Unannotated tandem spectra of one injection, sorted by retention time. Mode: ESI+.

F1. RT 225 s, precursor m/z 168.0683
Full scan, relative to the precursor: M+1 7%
MAJOR: 58.069,59.077 | MINOR: 45.040,60.081,86.101,104.113

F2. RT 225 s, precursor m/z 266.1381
MAJOR: 85.031 | MODERATE: 134.035,137.050 | MINOR: 57.038,60.087,105.036,113.060,122.081,123.046,138.055,139.058,168.066

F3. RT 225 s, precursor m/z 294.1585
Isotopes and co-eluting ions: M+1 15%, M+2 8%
MAJOR: 127.100,168.072 | MODERATE: 85.079,110.075 | MINOR: 68.050,114.009,115.078,134.035,150.079,161.094,178.080,236.138

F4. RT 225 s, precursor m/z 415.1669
MAJOR: 415.167 | MODERATE: 127.105,198.148,228.089 | MINOR: 59.061,73.050,74.098,88.091,99.082,113.076,114.052,128.037,157.039,210.084

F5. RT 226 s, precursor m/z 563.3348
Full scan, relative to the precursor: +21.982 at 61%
MAJOR: 371.022,438.316 | MODERATE: 201.114,231.172,243.139,377.126,382.117,385.208,402.216,413.277,424.143,425.139,442.988,545.281

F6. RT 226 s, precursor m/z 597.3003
MAJOR: 337.269,354.234,470.373,563.345,580.399 | MODERATE: 210.147,231.172,264.133,329.135,404.991,414.964,436.320,453.350,579.407

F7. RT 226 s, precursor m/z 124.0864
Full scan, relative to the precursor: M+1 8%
MAJOR: 42.038 | MINOR: 78.039,80.054

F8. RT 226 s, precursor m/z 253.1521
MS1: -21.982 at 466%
MAJOR: 85.031 | MODERATE: 187.094 | MINOR: 57.070,58.070,59.078,81.065,94.068,95.063,96.078,98.987,100.052,101.061,119.088,209.166

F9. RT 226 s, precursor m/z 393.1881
MAJOR: 160.101,170.080 | MODERATE: 82.064,102.054,111.048,127.100,128.072,188.101,249.157 | MINOR: 120.082,167.080,210.973,228.983,272.999

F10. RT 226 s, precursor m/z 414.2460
MAJOR: 393.245 | MODERATE: 91.057,127.099,170.076,198.150 | MINOR: 59.063,85.029,86.094,93.071,98.101,111.048,112.080,114.093,128.080

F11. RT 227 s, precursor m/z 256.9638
MAJOR: 98.979 | MODERATE: 54.987,58.064,59.064,82.073,83.050,96.081,97.034,100.079,110.063,112.055,113.106,154.938,199.080

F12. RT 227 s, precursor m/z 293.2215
MAJOR: 160.100,293.226 | MODERATE: 98.976,110.088,113.009,130.090,131.024,173.069,205.025 | MINOR: 85.018,100.055,102.060,123.094,127.103

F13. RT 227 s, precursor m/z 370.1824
MAJOR: 127.100 | MODERATE: 85.078 | MINOR: 110.072

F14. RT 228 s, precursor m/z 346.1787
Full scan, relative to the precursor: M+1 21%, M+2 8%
MAJOR: 221.168 | MODERATE: 220.181 | MINOR: 98.986,100.078,114.096,128.070,198.152

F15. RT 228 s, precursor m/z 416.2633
MAJOR: 210.149,337.214 | MODERATE: 227.177,228.163,244.204,336.232,354.236,371.265,416.261 | MINOR: 100.116,128.072,182.151,209.166,353.253

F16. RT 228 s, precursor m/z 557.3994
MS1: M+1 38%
MAJOR: 210.149,244.202,354.231 | MODERATE: 74.102,104.074,127.099,133.093,177.108,209.168,227.175,298.204,337.225,371.262,416.158

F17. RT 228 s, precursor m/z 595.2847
MAJOR: 127.097,155.008,279.271,335.253,353.313,563.321 | MODERATE: 173.132,184.066,231.174,437.213,479.101,563.177,577.247,593.491

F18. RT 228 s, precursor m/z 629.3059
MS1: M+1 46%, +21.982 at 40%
MAJOR: 155.009,595.328 | MODERATE: 89.061,173.132,415.161,449.307,453.352,465.187,548.372,571.377,593.354,595.180,611.291,627.441

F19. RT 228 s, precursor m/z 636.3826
MAJOR: 184.072,359.258 | MODERATE: 91.059,95.086,127.103,149.090,155.022,159.122,267.211,285.225,287.236,352.165,583.282,629.255

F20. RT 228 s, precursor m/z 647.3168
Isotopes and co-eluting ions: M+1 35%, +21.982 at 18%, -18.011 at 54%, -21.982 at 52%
MAJOR: 202.072,387.290,467.262,636.311 | MODERATE: 175.148,184.077,191.147,313.235,341.255,359.234,361.258,369.285,376.245,404.097

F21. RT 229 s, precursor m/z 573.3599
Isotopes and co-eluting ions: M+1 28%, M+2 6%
MAJOR: 573.357 | MODERATE: 300.153 | MINOR: 86.101,144.109,161.129,272.163,274.217,371.268,385.241,387.285,388.295,413.242,444.314,472.325

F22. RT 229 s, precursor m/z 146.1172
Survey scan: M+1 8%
MAJOR: 72.085 | MINOR: 44.052,118.090,146.118

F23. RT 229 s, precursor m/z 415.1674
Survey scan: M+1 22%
MAJOR: 110.072,127.097,228.084 | MODERATE: 59.063,86.106,128.076,168.068,170.146,185.097,198.148,203.114,210.074,341.298,369.193

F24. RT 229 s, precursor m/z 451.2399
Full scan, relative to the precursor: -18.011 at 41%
MAJOR: 59.064,170.083,237.160 | MODERATE: 127.034,128.070,184.074,188.097,221.973,227.177,229.149,275.148,316.131,326.110,415.155

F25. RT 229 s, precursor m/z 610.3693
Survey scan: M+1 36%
MAJOR: 184.072,355.067 | MODERATE: 221.086,281.053,341.304,610.367 | MINOR: 73.051,125.005,127.099,201.168,285.217,415.037,489.035,601.260

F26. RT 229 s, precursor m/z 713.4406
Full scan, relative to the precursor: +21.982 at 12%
MAJOR: 184.075,566.383,610.363,695.424 | MODERATE: 217.085,228.161,355.069,445.333,479.325,580.320,610.183,668.478,677.271,713.430

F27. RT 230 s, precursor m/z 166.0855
MAJOR: 120.083,121.089,151.068 | MODERATE: 56.053,61.033,83.000,84.003,93.046,94.067,103.054,106.071,107.082,118.067,149.061

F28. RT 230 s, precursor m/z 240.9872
MAJOR: 98.979 | MINOR: 71.955,74.072,85.067,96.085,97.001,100.075,114.093,127.097,154.038,159.038,208.032

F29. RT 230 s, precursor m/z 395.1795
MAJOR: 127.100 | MODERATE: 85.080 | MINOR: 59.065,68.053,86.098,110.076,128.072,159.027,168.075,186.967,191.075,196.129,228.129,351.214

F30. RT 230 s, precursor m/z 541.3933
MAJOR: 541.392 | MODERATE: 85.078,100.076,127.102,129.106,133.089,157.044,165.130,198.153,226.193,344.251,395.245,424.304,523.384

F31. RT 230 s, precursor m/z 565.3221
MAJOR: 127.099,541.379 | MODERATE: 112.092,113.112,120.079,124.097,133.086,184.075,213.128,521.258,541.120,547.323,548.287,563.584

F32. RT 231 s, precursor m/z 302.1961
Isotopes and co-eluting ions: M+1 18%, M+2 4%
MAJOR: 81.071,99.084 | MODERATE: 60.083,85.031 | MINOR: 43.021,55.056,59.064,72.084,79.054,112.055,114.093,144.100,243.121,302.199

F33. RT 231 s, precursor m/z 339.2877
MAJOR: 74.933,96.082,331.275 | MODERATE: 55.058,57.038,69.071,70.067,71.090,79.051,95.086,97.099,98.974,100.117,107.082

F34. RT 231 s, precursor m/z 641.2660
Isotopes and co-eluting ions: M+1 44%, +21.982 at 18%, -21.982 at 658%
MAJOR: 461.204,637.261 | MODERATE: 265.006,283.017,357.034,359.266,360.260,363.192,364.296,399.248,429.175,440.212,457.214,479.206

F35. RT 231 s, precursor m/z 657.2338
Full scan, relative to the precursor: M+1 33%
MAJOR: 477.165,641.230,657.242 | MODERATE: 127.099,128.034,133.090,145.119,371.268,397.234,516.955,537.003,639.167,639.363,641.358

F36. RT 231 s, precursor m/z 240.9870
MAJOR: 98.979 | MINOR: 54.988,79.057,85.064,96.085,97.002,110.078,127.102,138.055,150.096,154.042,223.977

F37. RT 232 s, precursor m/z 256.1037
MAJOR: 60.081,68.053,111.047,112.087,256.108 | MODERATE: 45.038,57.072,59.060,67.053,70.064,74.061,81.050,83.053,84.058

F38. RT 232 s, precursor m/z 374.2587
MAJOR: 114.093,198.148 | MODERATE: 46.068,60.085,85.029,170.155,211.159,242.140,329.242 | MINOR: 83.093,100.076,111.047,125.068,127.045

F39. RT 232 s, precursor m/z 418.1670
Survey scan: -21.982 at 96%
MAJOR: 418.167 | MODERATE: 59.063,100.120,114.087,127.099,128.073,161.134,195.119,198.152,211.140,237.995,329.247,339.222,356.244

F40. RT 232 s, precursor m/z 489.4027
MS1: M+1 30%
MAJOR: 215.108,483.244 | MODERATE: 60.068,129.106,133.093,161.134,162.105,216.111,263.145,321.173,345.227,426.298,444.296,445.321

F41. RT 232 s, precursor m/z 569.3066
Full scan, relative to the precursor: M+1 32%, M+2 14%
MAJOR: 155.013,327.289,489.405 | MODERATE: 127.103,128.069,157.019,253.257,317.064,354.244,407.233,442.325,448.982,471.247,489.234

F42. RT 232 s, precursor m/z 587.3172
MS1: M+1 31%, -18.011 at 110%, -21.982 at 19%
MAJOR: 327.281 | MODERATE: 129.106,155.015,186.123,253.251,335.071,407.259,415.293,496.183,511.192,541.392,542.396,569.273,569.374

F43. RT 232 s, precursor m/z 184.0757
MAJOR: 83.000 | MODERATE: 101.011,111.004 | MINOR: 43.056,57.073,86.100,98.979,124.025,139.051,156.145,181.104

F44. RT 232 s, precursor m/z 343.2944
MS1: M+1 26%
MAJOR: 114.096,139.112,266.215,343.290 | MODERATE: 85.069,96.084,111.048,121.105,127.100,149.132,177.128,198.150,211.151,248.202

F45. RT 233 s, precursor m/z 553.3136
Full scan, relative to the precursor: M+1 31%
MAJOR: 553.306 | MODERATE: 84.081,97.028,127.078,311.251,356.236,392.170,424.162,425.298,455.338,488.174,488.320,518.167,535.289

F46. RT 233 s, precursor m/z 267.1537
MAJOR: 46.067,98.977,138.059,144.068,170.157,178.074 | MODERATE: 60.048,84.048,85.033,98.061,126.057,186.079,198.152,250.096

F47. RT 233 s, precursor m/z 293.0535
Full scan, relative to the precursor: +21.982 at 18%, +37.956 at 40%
MAJOR: 83.087,98.979,100.120,170.061 | MODERATE: 46.065,96.049,113.010,127.010,140.094,149.075,153.002,155.006,165.106,170.995

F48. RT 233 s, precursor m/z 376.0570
MAJOR: 85.031 | MODERATE: 60.083,127.105,198.156,199.152,250.094,329.244,358.129 | MINOR: 59.066,88.114,100.082,109.101,114.099,128.065

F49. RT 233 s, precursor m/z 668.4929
MAJOR: 668.493 | MODERATE: 85.039,96.065,108.061,127.097,175.055,184.070,202.068,376.215,542.223,548.998,624.210,650.282,650.461

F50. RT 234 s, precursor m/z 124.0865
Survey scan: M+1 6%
MAJOR: 42.036

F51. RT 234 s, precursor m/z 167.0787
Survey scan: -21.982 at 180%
MAJOR: 72.085,77.043,85.003,94.066 | MODERATE: 42.037,43.022,59.080,80.051,81.048,98.097,106.970,113.006,121.080,122.064

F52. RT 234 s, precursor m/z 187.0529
MAJOR: 43.056,76.022,86.062,97.078,98.977,100.113,109.077,114.094,126.030,141.052,142.125,154.022 | MODERATE: 41.043,57.073

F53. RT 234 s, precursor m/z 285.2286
MAJOR: 59.063 | MODERATE: 42.036,198.150 | MINOR: 71.092,88.117,127.100,137.050,152.037,159.118,170.153,178.044,180.031,223.149

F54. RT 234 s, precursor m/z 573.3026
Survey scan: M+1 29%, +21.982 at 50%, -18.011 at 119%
MAJOR: 313.264 | MODERATE: 155.015,393.242,422.994,528.386 | MINOR: 85.106,127.103,133.062,173.026,246.134,317.051,335.066,341.174,388.289

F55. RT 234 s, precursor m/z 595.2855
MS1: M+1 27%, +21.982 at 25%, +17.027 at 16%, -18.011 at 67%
MAJOR: 127.102,225.161,313.274,335.264,354.241,415.209,451.311,537.296 | MODERATE: 67.054,98.101,155.011,283.015,311.124,423.260

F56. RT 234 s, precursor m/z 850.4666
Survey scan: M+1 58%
MAJOR: 181.119 | MINOR: 125.065,163.115,202.062,335.264,354.238,535.090,595.273,626.318,649.415,704.271,730.200,832.453,847.825

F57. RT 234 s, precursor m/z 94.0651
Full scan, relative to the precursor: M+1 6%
MAJOR: 78.039,79.045 | MODERATE: 42.039,52.037,53.043,65.042,67.058,80.054 | MINOR: 41.045,51.028,77.046,92.051

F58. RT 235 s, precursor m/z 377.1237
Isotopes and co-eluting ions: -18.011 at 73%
MAJOR: 256.967 | MODERATE: 98.979,214.951,240.104,243.092,250.100,251.106,269.114,274.978,341.101 | MINOR: 85.031,86.101,127.078,170.155

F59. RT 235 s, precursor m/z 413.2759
MAJOR: 116.074,210.149,227.173,256.967 | MODERATE: 59.065,71.065,85.078,98.977,132.060,138.055,139.053,141.072,186.077,187.102

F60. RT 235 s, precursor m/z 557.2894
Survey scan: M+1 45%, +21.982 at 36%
MAJOR: 557.286 | MODERATE: 74.074,133.086,353.165,371.232,372.232,413.196,432.267,437.030,466.342,481.290,496.950,539.190,539.298

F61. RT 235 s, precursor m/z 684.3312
MAJOR: 355.075,429.088,684.325 | MODERATE: 221.086,281.051,295.105,341.021,666.315 | MINOR: 202.070,267.002,359.015,398.153,429.469,441.861

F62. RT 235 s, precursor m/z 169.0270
MAJOR: 44.053,56.054,83.994,96.047,108.017 | MODERATE: 57.065,66.041,72.046,81.034,82.068,101.023,109.042,110.086,125.018

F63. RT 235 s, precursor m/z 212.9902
MAJOR: 44.052,56.053,58.068,124.067,128.046,157.051 | MODERATE: 57.072,60.056,69.047,71.085,85.078,96.064,100.079,112.086

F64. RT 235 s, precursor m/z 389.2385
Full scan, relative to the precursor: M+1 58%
MAJOR: 44.052,86.100,100.116,113.136,129.061,206.038,312.260,371.080 | MODERATE: 57.073,72.085,111.044,112.081,114.100,115.102

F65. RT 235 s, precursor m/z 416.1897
MAJOR: 210.151,337.206,354.233,371.259 | MODERATE: 128.072,187.037,227.179,231.031,244.204 | MINOR: 85.030,228.158,246.114,336.237,353.263

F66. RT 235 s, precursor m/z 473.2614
MAJOR: 198.151,389.242,428.308,429.262,473.268 | MODERATE: 59.064,70.066,72.079,86.100,127.092,144.102,210.151,410.299,455.332

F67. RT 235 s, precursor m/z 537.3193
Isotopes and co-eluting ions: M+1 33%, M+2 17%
MAJOR: 281.053,282.048,537.319 | MODERATE: 147.071,341.005,342.018,358.211,412.311,415.049,416.028,504.093 | MINOR: 126.027,148.061,207.025

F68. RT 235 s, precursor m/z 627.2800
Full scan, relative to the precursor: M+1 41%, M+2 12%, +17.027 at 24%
MAJOR: 627.271 | MODERATE: 127.100,282.051,412.296,537.312 | MINOR: 147.073,281.053,416.026,433.111,444.304,471.335,504.096,542.046,565.193

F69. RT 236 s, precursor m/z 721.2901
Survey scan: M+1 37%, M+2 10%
MAJOR: 409.019,721.285 | MINOR: 125.063,237.013,313.267,391.016,410.000,549.254,627.257,703.279

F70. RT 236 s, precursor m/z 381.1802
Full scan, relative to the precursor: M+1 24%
MAJOR: 168.077,214.115,381.178 | MODERATE: 59.063,198.114,202.063,237.152,307.161,336.157,345.112 | MINOR: 111.078,124.094,158.072,172.949

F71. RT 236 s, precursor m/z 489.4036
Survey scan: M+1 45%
MAJOR: 198.144,306.135,381.180 | MODERATE: 84.083,168.097,195.117,214.117,242.114,261.138,263.160,345.133,444.124,444.301,453.277

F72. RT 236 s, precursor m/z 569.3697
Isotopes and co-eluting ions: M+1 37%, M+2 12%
MAJOR: 569.363 | MODERATE: 355.225,489.286,489.414 | MINOR: 96.082,166.057,185.066,198.146,213.078,328.233,348.058,368.017,415.364,441.333

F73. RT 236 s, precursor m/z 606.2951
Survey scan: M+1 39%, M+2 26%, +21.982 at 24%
MAJOR: 173.080,191.096,569.366 | MODERATE: 46.067,99.040,145.040,159.068,177.074,412.168,421.913,423.190,546.215,569.148,588.230

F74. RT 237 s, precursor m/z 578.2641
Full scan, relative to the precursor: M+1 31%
MAJOR: 159.067,173.082,191.096 | MODERATE: 85.031,99.049,133.104,145.057,151.113,177.076,210.051,211.159,227.094,228.180,372.240

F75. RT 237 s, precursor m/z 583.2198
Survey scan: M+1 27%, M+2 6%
MAJOR: 583.211 | MINOR: 565.210,578.233,581.417

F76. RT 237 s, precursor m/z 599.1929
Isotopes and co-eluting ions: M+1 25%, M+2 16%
MAJOR: 583.218 | MINOR: 274.217,374.149,375.152,495.160

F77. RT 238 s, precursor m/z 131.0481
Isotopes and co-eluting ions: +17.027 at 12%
MAJOR: 71.069,77.041,103.059 | MODERATE: 41.044,42.045,43.021,44.017,51.026,53.038,56.062,57.061,61.032,69.034,70.067

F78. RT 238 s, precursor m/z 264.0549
MAJOR: 85.031 | MODERATE: 60.083,75.028 | MINOR: 61.012,67.983,102.012,103.025,127.100,135.047,138.055,144.102

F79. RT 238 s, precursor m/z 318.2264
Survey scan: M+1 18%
MAJOR: 85.031 | MODERATE: 69.070,139.117,241.142 | MINOR: 46.068,60.086,83.088,111.124,127.037,128.105,144.105,187.112,255.171,318.229

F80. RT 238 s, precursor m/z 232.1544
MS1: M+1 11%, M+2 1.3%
MAJOR: 85.031 | MINOR: 60.084

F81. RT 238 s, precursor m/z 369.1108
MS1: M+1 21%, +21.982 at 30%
MAJOR: 204.034 | MODERATE: 67.985,85.031,127.100,128.075,147.015,186.027,369.110 | MINOR: 56.965,75.032,174.024,176.045,178.066,190.020

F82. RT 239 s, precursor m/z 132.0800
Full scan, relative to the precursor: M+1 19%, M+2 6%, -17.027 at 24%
MAJOR: 43.059,117.064 | MODERATE: 42.037,44.059,45.039,51.025,53.043,55.057,58.071,77.039,89.043,90.049,105.073,115.062

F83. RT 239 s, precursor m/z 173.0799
MAJOR: 44.015,114.090,128.108 | MODERATE: 41.043,55.054,56.050,69.069,70.069,72.046,82.081,83.053,100.072,101.063,111.043

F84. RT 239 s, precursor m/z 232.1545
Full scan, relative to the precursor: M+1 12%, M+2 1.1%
MAJOR: 85.031 | MINOR: 60.084

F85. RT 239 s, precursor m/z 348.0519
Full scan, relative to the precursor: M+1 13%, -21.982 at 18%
MAJOR: 98.977,127.100 | MODERATE: 170.155,198.154,348.051 | MINOR: 61.034,71.088,72.086,86.098,104.104,110.076,227.075,271.061,330.035

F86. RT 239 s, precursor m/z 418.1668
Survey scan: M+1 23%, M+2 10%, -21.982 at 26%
MAJOR: 418.161 | MODERATE: 254.094 | MINOR: 72.084,74.075,84.084,85.081,119.089,210.082,238.001,347.775,348.051,348.184,356.244,400.155

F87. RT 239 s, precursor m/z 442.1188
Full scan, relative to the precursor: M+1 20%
MAJOR: 130.067 | MINOR: 100.113,127.034,170.151,198.154,199.156,209.173,210.155,221.016,242.051,245.187,315.283,418.164,424.299

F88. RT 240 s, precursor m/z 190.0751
MAJOR: 46.068,100.078 | MODERATE: 111.045,128.073 | MINOR: 57.072,82.068,83.051,110.060

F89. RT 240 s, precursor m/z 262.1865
MAJOR: 40.963,118.090,171.161 | MODERATE: 46.069,70.069,72.091,82.032,98.976,100.981,112.087,142.043,145.106,170.151,199.152

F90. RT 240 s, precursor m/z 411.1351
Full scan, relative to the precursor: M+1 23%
MAJOR: 411.131 | MODERATE: 100.117,101.115,127.099 | MINOR: 59.064,116.074,128.024,202.058,210.165,227.175,228.180,229.049,229.798,394.162

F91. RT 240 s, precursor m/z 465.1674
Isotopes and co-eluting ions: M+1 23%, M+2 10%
MAJOR: 244.081

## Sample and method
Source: Haliotis discus hannai
MS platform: ABI Sciex 5600 TripleTOF
This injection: material: hepatopancreas; method: positive ion mode, HILIC; treatment: 31 °C acute heat for 3 hours; acclimation: 30 °C for 62 days; chromatography: HILIC; Acquity UPLC BEH Amide (100 x 2.1mm, 1.7µm); heat exposure: group H exposure to 31°C for 3hours
Study: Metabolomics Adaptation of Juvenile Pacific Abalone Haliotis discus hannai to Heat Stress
